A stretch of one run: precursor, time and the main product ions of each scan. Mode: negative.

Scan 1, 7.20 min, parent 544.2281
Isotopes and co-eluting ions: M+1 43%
128.0360: 100
146.0463: 50
154.0545: 25
187.0713: 50
243.0219: 25
257.0719: 25
284.0996: 25
313.1615: 25
318.0065: 25
411.1441: 25
415.1655: 75
415.1827: 25
500.2718: 25
508.2199: 25
526.1944: 25

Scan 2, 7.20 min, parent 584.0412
78.9616: 22
142.0512: 6
199.0220: 11
228.0979: 6
243.0284: 62
300.0142: 11
300.9592: 11
318.0190: 100
319.0172: 6
332.9315: 17
375.9658: 6
415.1798: 6
419.9634: 28
540.1978: 58
540.2435: 6
540.2958: 6
544.2190: 6
544.2452: 11

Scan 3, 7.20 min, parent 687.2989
201.0749: 3
243.0219: 9
283.1058: 3
318.0040: 3
419.9548: 3
461.9509: 3
528.1979: 3
528.2399: 3
529.0185: 3
540.2109: 6
544.2092: 3
572.2736: 12
572.2938: 3
584.1974: 3
584.2178: 6
584.2484: 6
584.2654: 3
606.0145: 3
643.2174: 3
643.2602: 6
643.2816: 3
669.2916: 3
685.1245: 3
687.2888: 100

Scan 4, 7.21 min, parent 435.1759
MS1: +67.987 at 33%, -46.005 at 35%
74.0232: 33
86.0238: 33
104.0309: 33
113.0331: 67
118.0488: 33
128.0376: 100
141.0649: 67
141.0732: 67
143.0427: 33
146.0396: 33
154.0597: 67
156.0684: 33
157.0635: 33
167.0381: 67
167.0508: 100
168.0293: 33
175.0201: 33
175.0722: 33
179.0396: 33
185.0493: 33
196.0734: 67
198.0874: 67
210.0882: 67
228.0980: 67
232.0965: 67
243.0219: 67
272.0867: 67
435.1703: 67

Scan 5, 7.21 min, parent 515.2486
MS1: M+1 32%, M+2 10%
71.0127: 2
100.0398: 2
115.0016: 11
124.0357: 2
124.0466: 2
128.0297: 2
129.0700: 2
132.0240: 4
141.0632: 2
145.0936: 2
180.1110: 2
181.1005: 4
182.0927: 4
200.1058: 9
215.1550: 7
242.1159: 4
357.2104: 4
358.2043: 4
381.2124: 4
381.2316: 7
385.2533: 4
399.2339: 75
400.2172: 94
401.2185: 4
471.2539: 11
471.2844: 4
498.1810: 4
515.2448: 100

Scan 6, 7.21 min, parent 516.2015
96.9677: 7
114.0122: 7
115.0001: 7
124.0419: 7
128.0424: 21
129.0652: 7
132.0305: 28
200.1038: 21
234.0873: 14
252.0948: 21
253.0841: 14
346.0598: 14
352.1428: 28
352.1665: 21
369.1908: 14
383.1518: 28
393.2037: 7
399.2311: 81
400.2228: 87
401.1707: 14
401.2129: 100
471.2508: 14
471.2783: 21
472.2366: 14
472.2610: 28
481.1887: 28
498.1810: 35
498.2186: 28

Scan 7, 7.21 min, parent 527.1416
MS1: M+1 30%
78.9603: 29
128.0360: 29
132.0289: 15
154.0614: 59
184.1062: 15
200.1058: 15
243.0307: 100
244.0262: 15
252.0970: 15
265.0840: 29
265.0977: 59
283.0987: 73
283.1153: 44
313.1317: 15
347.0015: 15
352.1586: 29
381.1054: 15
383.1435: 15
399.2424: 29
400.2228: 44
401.2073: 44
401.2326: 15
467.2026: 15
472.2610: 29
498.1904: 29
516.2244: 44
516.2435: 44
516.2723: 29

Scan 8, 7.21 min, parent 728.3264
243.0219: 25
273.1144: 25
326.1465: 25
381.0890: 25
426.1947: 25
572.2569: 100
573.2490: 25
606.2637: 25
636.2588: 50
654.2476: 50
654.2800: 75
666.2925: 50
668.3033: 25
669.0664: 25
684.3010: 100
685.2938: 50
698.3103: 100
698.3251: 50
710.3590: 25

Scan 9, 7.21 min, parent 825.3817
243.0197: 2
540.0575: 2
582.0226: 2
599.2813: 2
643.2960: 2
689.2944: 2
714.2968: 2
737.3045: 2
758.1638: 2
758.2838: 4
758.3419: 12
758.3728: 2
759.1779: 4
759.2979: 2
759.3405: 2
759.3676: 2
763.3223: 2
781.3356: 16
781.3867: 4
782.3532: 2
825.3716: 100

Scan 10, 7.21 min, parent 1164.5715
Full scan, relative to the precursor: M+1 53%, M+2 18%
758.3225: 2
758.3419: 4
781.3513: 2
825.2585: 1
825.3352: 6
825.3877: 8
825.4402: 2
825.4644: 1
826.3851: 4
1164.5635: 100

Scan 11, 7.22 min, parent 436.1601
59.0149: 25
78.9578: 50
88.0360: 25
100.0370: 25
115.0016: 25
128.0408: 25
132.0337: 50
138.9815: 25
154.0562: 25
157.0583: 25
167.0508: 50
193.0727: 25
200.0660: 25
200.1038: 25
228.0980: 25
243.0241: 100
262.1023: 25
272.0867: 50
272.0959: 25
272.1261: 50
301.0251: 25
316.1001: 50
316.1201: 25
436.1557: 50

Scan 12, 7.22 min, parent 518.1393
78.9603: 40
127.0506: 20
128.0344: 20
209.0995: 20
243.0350: 100
274.0999: 60
305.0783: 20
316.1026: 20
346.0520: 20
353.0346: 20
436.1352: 20
436.1586: 20
444.1564: 20
488.2358: 20
500.1902: 20

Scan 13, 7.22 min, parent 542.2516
78.9491: 10
78.9616: 39
96.9718: 20
120.0156: 29
122.0112: 20
128.0360: 10
134.0417: 10
145.0580: 10
175.0164: 39
176.0235: 20
177.0167: 29
243.0307: 100
245.0391: 20
272.9496: 20
273.9673: 20
274.9567: 29
296.0457: 20
298.0339: 29
328.0424: 20
330.0560: 20
346.0650: 20
408.0189: 20
410.0110: 20
413.1895: 20
428.0068: 29
428.0300: 20
507.1942: 20
525.2183: 20

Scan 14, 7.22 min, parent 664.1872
78.9616: 8
175.0090: 8
175.0201: 16
243.0219: 16
272.9542: 8
274.9567: 8
298.0315: 8
330.0483: 8
346.0415: 8
397.0078: 16
407.9991: 8
408.9874: 8
410.0110: 8
430.0004: 8
541.0539: 16
542.0577: 31
542.2410: 8
543.0593: 16
584.2315: 100
584.2655: 15
585.2407: 16
646.2895: 8
664.1832: 55

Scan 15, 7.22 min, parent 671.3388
549.2558: 10
549.2888: 10
579.2665: 10
596.2993: 10
623.2965: 31
623.3246: 31
623.3351: 20
635.2916: 10
641.3231: 51
653.3135: 20
654.3339: 10
664.1398: 20
664.1868: 20
671.3363: 100

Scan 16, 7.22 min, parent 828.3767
243.0197: 25
419.9664: 25
446.9266: 25
549.9476: 50
549.9772: 25
584.0210: 25
623.2965: 25
623.3176: 25
663.9804: 100
671.2780: 25
671.3145: 50
671.3399: 25
696.0063: 25
713.9926: 25
714.0302: 25
784.3432: 25
784.3707: 25
810.3868: 25

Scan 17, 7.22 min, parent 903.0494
663.9804: 36
779.9380: 18
780.9351: 18
789.0055: 18
828.0219: 18
828.3130: 36
828.3575: 54
828.3818: 54
829.3770: 18
842.9926: 18
903.0554: 100

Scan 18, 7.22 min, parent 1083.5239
828.3211: 8
828.3939: 23
903.0512: 8
962.0444: 8
1083.5107: 100

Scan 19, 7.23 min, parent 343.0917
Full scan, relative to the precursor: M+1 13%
73.0400: 2
78.9604: 100
88.0413: 3
96.9636: 4
98.9565: 12
98.9677: 2
103.0516: 2
128.0361: 3
140.0139: 15
145.0615: 2
152.9978: 38
162.8892: 2
171.0115: 86
178.8875: 62
179.8887: 2
180.8984: 3
207.0526: 7
210.0802: 3
214.0457: 76
281.0906: 5
283.2716: 2
298.0657: 2
325.0793: 6
343.0944: 12

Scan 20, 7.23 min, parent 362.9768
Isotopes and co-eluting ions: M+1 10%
78.9616: 39
79.9562: 3
96.9608: 21
98.9509: 3
140.0172: 10
152.9978: 17
162.8856: 3
171.0041: 100
178.8875: 10
207.0546: 3
214.0498: 25
243.0287: 28
251.0386: 3
281.0977: 10
282.0597: 3
325.0667: 7
325.0819: 7
343.0866: 14

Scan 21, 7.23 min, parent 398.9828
78.9566: 100
96.9567: 40
115.0032: 20
154.9646: 20
171.0078: 40
215.0357: 20
243.0287: 100
254.9700: 20
284.9674: 20
284.9864: 20
302.9960: 20
362.9727: 60

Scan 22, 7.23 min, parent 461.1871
78.9579: 33
96.9622: 67
98.9551: 33
104.0324: 33
110.0578: 33
128.0298: 67
171.0115: 67
171.0703: 33
208.1053: 33
210.0700: 33
213.0088: 33
226.1140: 33
226.1267: 33
243.0243: 100
244.1252: 33
244.1383: 33
259.1219: 33
267.1357: 33
302.9960: 33
327.9841: 33
328.1469: 33
339.1109: 33
364.1301: 33
364.1515: 33
364.1676: 33
382.1433: 33
387.2115: 33
426.1487: 100

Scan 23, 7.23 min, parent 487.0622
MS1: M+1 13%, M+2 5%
78.9579: 14
243.0287: 100
244.0264: 1

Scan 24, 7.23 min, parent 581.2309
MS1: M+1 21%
74.0232: 12
96.9608: 24
113.0377: 12
118.0473: 24
158.9323: 12
210.9916: 12
243.0221: 12
271.1027: 12
272.9475: 12
272.9614: 24
302.1014: 12
304.9926: 12
323.0229: 48
328.0350: 24
328.0528: 36
338.0482: 12
384.9861: 24
402.9883: 36
403.0081: 12
408.0079: 36
426.0152: 36
449.0027: 12
462.0933: 12
540.0481: 100
563.0176: 36
563.0543: 24
564.0250: 24
564.0517: 24

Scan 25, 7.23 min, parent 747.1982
78.9579: 7
243.0265: 100
244.0374: 4
384.9723: 4
408.0107: 4
503.1111: 4
540.0318: 4
540.0742: 7
549.1904: 4
562.0312: 4
563.0276: 4
565.0366: 4
581.2402: 11
667.2363: 4
747.1932: 4

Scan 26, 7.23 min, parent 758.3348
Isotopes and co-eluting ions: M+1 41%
132.0257: 2
243.0352: 6
338.0405: 2
454.1056: 2
540.0449: 6
540.0775: 2
541.0609: 2
568.2744: 2
598.2881: 2
599.2749: 2
640.2849: 2
643.3107: 8
643.3356: 4
660.2568: 2
681.1844: 4
714.3011: 4
714.3198: 2
715.1914: 2
728.3206: 2
755.9414: 2
758.3308: 100

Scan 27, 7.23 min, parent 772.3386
96.9608: 6
368.0742: 6
465.2309: 18
465.2521: 12
483.2534: 18
484.2393: 6
484.2578: 6
500.2691: 18
540.0546: 12
580.2312: 6
580.2549: 93
581.2504: 6
674.3000: 6
689.7967: 6
736.2714: 6
736.3096: 24
737.3089: 6
737.3356: 12
754.3312: 100
755.3273: 18
758.3192: 30
758.4082: 6
759.3024: 6
759.3372: 6
769.8978: 6
772.3365: 83

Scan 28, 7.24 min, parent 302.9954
74.0220: 20
78.9566: 100
96.9539: 10
96.9719: 10
98.9635: 10
112.0375: 10
123.0534: 10
125.0739: 30
131.0861: 20
139.0512: 20
151.0556: 10
157.0584: 10
158.9252: 10
243.0068: 10

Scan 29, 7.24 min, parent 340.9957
79.9549: 3
96.9594: 100

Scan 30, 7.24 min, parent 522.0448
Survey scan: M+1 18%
78.9592: 18
96.9677: 1
134.0451: 4
158.9288: 11
174.9794: 3
192.9889: 4
254.9453: 100
272.9544: 23
328.0426: 21
346.0522: 1
408.0107: 71
409.0275: 1
426.0211: 13

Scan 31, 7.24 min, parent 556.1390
78.9592: 7
96.9691: 7
123.0565: 2
134.0484: 5
158.9234: 19
167.0509: 2
174.9775: 3
192.9928: 2
210.9956: 3
226.0865: 10
258.0554: 5
260.0750: 7
272.9544: 33
328.0426: 41
346.0496: 36
346.1254: 6
378.0752: 4
378.0998: 13
378.1134: 2
380.1052: 4
408.0164: 24
409.0161: 2
426.0298: 29
436.0944: 2
522.0419: 3
535.9904: 2
540.0514: 100
541.0445: 4

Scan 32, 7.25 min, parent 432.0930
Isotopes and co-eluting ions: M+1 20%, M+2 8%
78.9616: 3
79.9573: 4
96.9594: 100
133.0285: 1
134.0482: 3
138.9848: 1
144.0326: 1
158.9286: 3
171.0021: 1
176.9400: 3
188.0123: 1
200.9315: 4
210.9914: 4
211.0098: 1
246.0123: 1
272.9542: 1
282.0217: 1
282.0405: 2
300.0361: 1
303.0006: 1
324.0462: 2
333.0443: 1
334.0708: 1
335.0680: 2
339.0744: 1
362.0039: 2
408.0189: 2
422.0220: 2

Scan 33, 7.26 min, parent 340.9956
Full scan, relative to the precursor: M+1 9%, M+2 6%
79.9586: 2
96.6663: 1
96.9594: 100

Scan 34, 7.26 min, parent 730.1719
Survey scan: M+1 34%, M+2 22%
96.9621: 20
134.0417: 1
158.9215: 1
192.9789: 1
272.9496: 4
272.9658: 3
290.0778: 1
290.9616: 1
328.0347: 4
346.0546: 5
388.0577: 7
408.0075: 4
408.0331: 3
426.0178: 10
427.0044: 1
439.0804: 4
442.0858: 1
522.0383: 1
540.0477: 100
541.0408: 5
541.0604: 3
541.0931: 1
632.1505: 3
632.2141: 39
633.2037: 3
662.0881: 7
662.1315: 4
730.1641: 4

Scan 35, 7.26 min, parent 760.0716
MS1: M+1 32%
96.9621: 1
346.0624: 2
540.0052: 1
540.0509: 23
541.0604: 2
558.0603: 100
559.0665: 5
632.2141: 2
638.0179: 5

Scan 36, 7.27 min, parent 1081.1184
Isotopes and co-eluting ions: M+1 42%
346.0493: 1
346.0650: 1
426.0265: 2
522.0255: 1
523.0469: 1
540.0020: 2
540.0509: 83
541.0441: 3
541.0538: 3
558.0504: 17
559.0499: 2
632.1823: 1
638.0073: 1
675.0732: 1
734.0459: 2
734.0611: 1
752.0438: 1
760.2932: 1
832.0255: 1
869.0937: 2
871.5767: 1
967.0760: 2
1063.0535: 2
1063.0856: 3
1063.1360: 2
1077.6583: 2
1077.7091: 2
1081.1115: 100

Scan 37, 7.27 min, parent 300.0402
43.0167: 1
58.0303: 1
59.0181: 5
71.0092: 1
78.9616: 5
79.9599: 3
80.9682: 5
82.0312: 1
83.0192: 3
89.0263: 5
96.9636: 100
100.0385: 17
101.0289: 5
119.0387: 4
138.9683: 1
142.0429: 1
142.0547: 2
180.0018: 15
198.9884: 2
300.0411: 45

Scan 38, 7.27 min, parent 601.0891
96.9608: 100
128.0297: 8
176.9326: 16
210.9854: 8
254.9385: 16
272.9544: 24
328.0247: 8
328.0450: 16
346.0547: 16
384.9832: 24
399.9813: 8
402.9657: 8
402.9911: 24
407.9964: 8
408.0135: 8
426.0093: 8
482.9537: 8
498.9875: 8
499.0158: 8
503.1646: 8
505.9895: 8
522.0386: 8
540.0219: 16
540.0577: 81
541.0541: 8
578.9996: 16
601.0820: 8

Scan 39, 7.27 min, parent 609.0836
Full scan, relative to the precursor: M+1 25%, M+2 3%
78.9591: 2
158.9252: 2
176.9345: 1
272.9544: 1
274.9684: 2
282.0336: 3
283.0421: 2
284.0382: 6
285.0456: 2
302.0476: 2
324.0414: 1
325.0235: 1
325.0387: 1
326.0325: 1
362.0014: 2
363.0074: 2
364.0120: 2
365.0127: 2
384.9777: 4
385.9874: 4
386.9902: 10
387.9832: 7
402.9911: 1
403.9987: 2
405.0019: 3
406.0121: 3
511.0974: 1
609.0800: 100

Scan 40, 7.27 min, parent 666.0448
78.9591: 5
158.9199: 5
273.9628: 11
274.9545: 5
282.0289: 5
282.0478: 5
284.0430: 5
285.0432: 11
301.0521: 5
303.0497: 5
323.0203: 5
324.0287: 5
360.0258: 5
362.0068: 5
363.0047: 11
364.0040: 5
365.0154: 11
384.9832: 22
384.9942: 11
385.9874: 16
386.9763: 22
386.9985: 16
387.9887: 28
404.9963: 11
444.9684: 11
609.0765: 100
648.0199: 22
666.0462: 86

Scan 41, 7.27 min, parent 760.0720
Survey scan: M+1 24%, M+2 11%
78.9591: 2
346.0521: 3
540.0512: 23
541.0574: 2
558.0639: 100
559.0735: 7
577.9993: 2
609.0731: 4
638.0005: 4
666.0643: 2

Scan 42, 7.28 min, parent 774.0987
272.9544: 1
328.0527: 2
329.0511: 1
346.0417: 1
408.0163: 1
538.3415: 1
540.0480: 100
541.0215: 1
541.0444: 4
558.0673: 25
559.0569: 2
562.0244: 1
609.0835: 1
652.0395: 1
675.9573: 1

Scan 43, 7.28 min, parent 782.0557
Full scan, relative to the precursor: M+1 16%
448.0028: 10
527.9561: 10
540.0577: 78
558.0407: 5
558.0673: 20
641.9854: 5
660.0003: 100
660.9825: 5
661.0223: 10
760.4022: 5
782.0549: 10

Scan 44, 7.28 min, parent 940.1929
540.0349: 100
540.0447: 100
540.0676: 100
606.0460: 50
606.0771: 100
659.9750: 50
660.0184: 100

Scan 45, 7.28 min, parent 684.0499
78.9579: 11
111.0180: 15
158.9269: 17
174.9812: 1
272.9544: 7
282.0360: 11
300.0460: 1
305.0171: 5
323.0203: 1
323.0304: 5
364.9858: 3
378.0204: 7
383.0007: 10
384.9777: 6
401.0020: 3
402.9995: 4
444.9506: 28
462.9605: 11
480.9640: 12
526.1045: 1
550.0500: 1
562.0244: 3
568.0532: 1
630.0187: 5
648.0378: 24
649.0219: 4
666.0425: 22
684.0588: 100

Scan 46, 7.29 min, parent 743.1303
282.0407: 2
312.9429: 2
323.0430: 5
328.0425: 5
346.0495: 5
368.0417: 2
378.0232: 2
382.9925: 7
383.0035: 7
383.9748: 2
402.9798: 2
419.0399: 5
444.9328: 7
444.9536: 7
445.9530: 2
448.0087: 7
462.9363: 2
480.9578: 2
489.9950: 5
562.0443: 32
607.0669: 7
648.0378: 10
666.0172: 7
666.0425: 7
684.0000: 5
684.0404: 42
684.0771: 21
743.1348: 100

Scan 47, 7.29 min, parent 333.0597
78.9617: 36
96.9733: 8
152.9979: 100
171.0079: 14
223.0105: 1
241.0155: 77
259.0270: 4

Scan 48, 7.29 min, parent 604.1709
78.9592: 2
111.0270: 8
152.9944: 2
158.9236: 20
174.9850: 2
176.9328: 2
241.0090: 4
254.9500: 8
254.9589: 2
272.9523: 6
280.0222: 4
282.0386: 8
282.0504: 2
290.9620: 2
291.9936: 2
305.0174: 8
323.0206: 2
333.0627: 4
359.9835: 6
380.0178: 13
384.9836: 31
402.9971: 100
403.9934: 4
482.9572: 10
486.0222: 4
486.0439: 4
499.0068: 4
578.9697: 4

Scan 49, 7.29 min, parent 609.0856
78.9592: 2
158.9306: 1
176.9347: 1
272.9546: 2
274.9547: 1
282.0315: 2
283.0377: 3
284.0361: 3
285.0411: 2
301.0475: 1
302.0576: 1
324.0265: 1
325.0289: 1
326.0379: 1
362.0045: 2
363.0077: 1
364.0097: 3
365.0130: 2
384.9891: 4
385.9878: 6
386.9961: 6
387.9890: 13
402.9914: 3
404.0019: 1
404.9966: 4
406.0096: 3
607.1540: 1
609.0771: 100

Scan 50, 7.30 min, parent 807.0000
402.9943: 100
403.9906: 2
482.9634: 3
806.9955: 2

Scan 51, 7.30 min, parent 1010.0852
402.9914: 4
606.0673: 100
607.0813: 4
806.9955: 4
809.1404: 7

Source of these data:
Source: Homo sapiens
MS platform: ABI Sciex 6600 TripleTOF
Strain: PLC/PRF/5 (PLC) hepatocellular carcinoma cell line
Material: Cultured cells
Genotype: wild type
Run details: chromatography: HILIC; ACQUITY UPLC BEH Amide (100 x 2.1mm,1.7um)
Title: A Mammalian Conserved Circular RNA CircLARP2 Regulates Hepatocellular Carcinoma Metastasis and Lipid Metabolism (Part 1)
